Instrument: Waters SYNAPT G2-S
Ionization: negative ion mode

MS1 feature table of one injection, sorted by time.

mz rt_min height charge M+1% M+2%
308.8655 0.21 2.2e4 - - -
468.8428 0.25 1.1e4 - - -
263.8677 0.25 1.1e4 - - -
157.9322 0.25 9.0e3 - - -
400.7718 0.25 8.5e3 - - -
164.9311 0.28 2.9e4 - - -
378.8550 0.28 1.7e4 - - -
310.9318 0.32 2.1e4 - - -
231.9326 0.35 2.5e4 - - -
250.9052 0.35 2.3e4 - - -
241.8816 0.35 2.1e4 - - -
394.8940 0.35 1.9e4 - - -
257.9559 0.35 1.8e4 - - -
314.8489 0.35 1.0e4 - - -
514.8335 0.35 9.3e3 - - -
390.7747 0.35 7.0e3 - - -
187.8851 0.35 6.2e3 - - -
254.9170 0.39 3.5e4 - - -
342.8882 0.39 1.1e4 - - -
256.8457 0.39 1.0e4 - - -
258.9529 0.39 9.2e3 - - -
176.9011 0.43 8.5e3 - - -
173.9253 0.43 5.9e3 - - -
280.8405 0.46 1.7e4 - - -
414.7825 0.46 1.3e4 - - -
223.9981 0.46 9.0e3 - - -
450.8384 0.56 1.1e5 - - -
186.9295 0.67 2.9e5 - - -
151.0602 0.70 3.9e5 - - -
126.0016 0.70 1.8e5 - - -
292.9621 0.74 3.8e5 - - -
835.2758 0.74 3.8e5 - - -
337.0725 0.74 3.5e5 - - -
145.0614 0.74 2.1e5 - - -
152.0021 0.74 1.9e5 - - -
139.0072 0.74 1.9e5 - - -
119.0349 0.74 1.6e5 - - -
101.0244 0.78 4.1e5 - - -
468.8848 0.81 2.9e5 - - -
648.1938 0.81 2.2e5 - - -
